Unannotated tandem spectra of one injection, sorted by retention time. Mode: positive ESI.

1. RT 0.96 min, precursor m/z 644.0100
mz 136.0614, I 144
mz 155.0806, I 155
mz 164.1094, I 89
mz 166.0524, I 115
mz 169.0982, I 176
mz 186.0906, I 92
mz 226.1228, I 108
mz 230.9378, I 108
mz 232.1179, I 125
mz 242.1204, I 142
mz 255.1441, I 258
mz 312.1686, I 239
mz 337.6711, I 133
mz 604.1890, I 114
mz 624.3094, I 89
mz 641.3331, I 999
mz 642.3401, I 371
mz 644.0071, I 420

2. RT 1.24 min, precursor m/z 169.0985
mz 78.0410, I 97
mz 79.0558, I 326
mz 84.9612, I 359
mz 94.0729, I 97
mz 98.0611, I 281
mz 103.0545, I 700
mz 104.0575, I 884
mz 108.0482, I 115
mz 113.1061, I 101
mz 120.0827, I 146
mz 121.0824, I 999
mz 122.0864, I 128
mz 124.0744, I 112
mz 131.0321, I 168
mz 132.0491, I 115
mz 141.0975, I 108
mz 158.0340, I 117
mz 169.0971, I 101

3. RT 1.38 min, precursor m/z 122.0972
mz 77.0389, I 320
mz 78.0431, I 35
mz 79.0548, I 518
mz 80.0585, I 35
mz 91.0527, I 10
mz 95.0496, I 95
mz 103.0546, I 548
mz 104.0585, I 76
mz 105.0460, I 93
mz 105.0704, I 999
mz 106.0465, I 15
mz 106.0739, I 126
mz 107.0776, I 14

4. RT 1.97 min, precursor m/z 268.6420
mz 85.0419, I 23
mz 86.0965, I 51
mz 98.0618, I 33
mz 110.0594, I 18
mz 120.0781, I 24
mz 129.1042, I 18
mz 133.0219, I 23
mz 141.1032, I 55
mz 155.0786, I 18
mz 157.0411, I 17
mz 166.1207, I 32
mz 175.1188, I 16
mz 182.1628, I 24
mz 183.1493, I 255
mz 194.1130, I 18
mz 211.1447, I 999
mz 212.1486, I 49
mz 253.1617, I 110

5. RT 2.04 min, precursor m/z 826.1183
mz 152.0576, I 25
mz 188.0723, I 330
mz 189.0746, I 59
mz 205.0985, I 188
mz 206.1217, I 43
mz 249.0633, I 24
mz 250.9841, I 31
mz 307.1339, I 23
mz 314.1544, I 40
mz 331.9488, I 23
mz 399.1391, I 35
mz 507.2011, I 26
mz 532.7370, I 30
mz 543.2093, I 29
mz 622.0291, I 999
mz 623.0377, I 70
mz 624.0129, I 30
mz 662.5268, I 25

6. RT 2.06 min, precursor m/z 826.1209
mz 188.0727, I 278
mz 189.0731, I 35
mz 205.0976, I 139
mz 206.0985, I 14
mz 213.0298, I 14
mz 285.1134, I 13
mz 297.1558, I 14
mz 368.1512, I 15
mz 472.0357, I 15
mz 540.0035, I 18
mz 566.5947, I 16
mz 599.3109, I 19
mz 621.7296, I 13
mz 621.9401, I 15
mz 622.0299, I 999
mz 623.0309, I 194
mz 623.1180, I 17
mz 624.0376, I 50

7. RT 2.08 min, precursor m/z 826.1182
mz 132.0865, I 12
mz 146.0591, I 21
mz 153.0526, I 11
mz 165.1018, I 11
mz 188.0706, I 306
mz 189.0730, I 73
mz 190.0785, I 14
mz 205.0977, I 144
mz 206.1045, I 23
mz 347.0932, I 12
mz 481.1180, I 10
mz 520.5367, I 11
mz 540.0029, I 30
mz 558.0179, I 15
mz 622.0296, I 999
mz 623.0352, I 136
mz 624.0473, I 16

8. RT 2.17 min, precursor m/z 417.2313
mz 101.0753, I 114
mz 128.0827, I 106
mz 129.1023, I 295
mz 136.0764, I 999
mz 147.0540, I 108
mz 154.0784, I 127
mz 169.1335, I 172
mz 172.1097, I 102
mz 181.0977, I 166
mz 268.1767, I 116
mz 274.1161, I 131
mz 287.1778, I 125
mz 302.1660, I 210
mz 310.1742, I 112
mz 345.6819, I 116
mz 349.2099, I 116
mz 385.2143, I 135
mz 414.2686, I 179

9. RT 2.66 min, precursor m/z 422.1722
mz 86.0971, I 173
mz 120.0795, I 109
mz 185.1126, I 123
mz 211.1485, I 138
mz 301.1330, I 169
mz 306.1214, I 176
mz 323.1508, I 121
mz 324.1353, I 109
mz 355.6526, I 730
mz 356.1490, I 999
mz 357.1562, I 170
mz 369.6555, I 122
mz 370.1482, I 193
mz 378.6537, I 556
mz 379.1576, I 344
mz 413.1729, I 206
mz 414.6648, I 118
mz 422.1699, I 640

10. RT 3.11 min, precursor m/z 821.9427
mz 198.1217, I 147
mz 226.1188, I 400
mz 285.1992, I 161
mz 322.1858, I 133
mz 355.1611, I 420
mz 356.1671, I 150
mz 454.2242, I 185
mz 456.2459, I 138
mz 525.2688, I 171
mz 596.3411, I 115
mz 688.3608, I 141
mz 728.3878, I 157
mz 728.8823, I 105
mz 736.3962, I 139
mz 736.8905, I 999
mz 737.3973, I 495
mz 737.8930, I 402
mz 738.3920, I 143

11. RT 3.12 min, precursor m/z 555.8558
mz 86.0966, I 999
mz 118.0894, I 211
mz 136.0776, I 170
mz 183.1484, I 471
mz 211.1474, I 475
mz 213.1614, I 212
mz 227.1860, I 256
mz 229.1544, I 534
mz 230.1616, I 190
mz 231.1684, I 696
mz 296.7052, I 219
mz 327.6900, I 273
mz 370.2339, I 343
mz 370.7359, I 223
mz 384.2272, I 735
mz 384.7344, I 194
mz 440.7685, I 245
mz 553.3752, I 156

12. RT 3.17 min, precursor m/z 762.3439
mz 116.0710, I 423
mz 120.0826, I 365
mz 136.0753, I 466
mz 140.0677, I 221
mz 229.1191, I 332
mz 244.1281, I 317
mz 335.1707, I 274
mz 353.1786, I 315
mz 436.2298, I 244
mz 470.1857, I 191
mz 516.2473, I 206
mz 534.2548, I 999
mz 535.2538, I 211
mz 549.8210, I 184
mz 641.2698, I 196
mz 641.7974, I 184
mz 655.7816, I 179
mz 705.3140, I 272

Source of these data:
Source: Finegoldia magna
Instrument: maXis
Strain: Finegoldia magna SY01
Method: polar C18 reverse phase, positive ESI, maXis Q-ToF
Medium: fecal culture medium with bile salts
Extract: methanol
Time: 72 h anaerobic incubation
Material: bacterial culture
Dataset: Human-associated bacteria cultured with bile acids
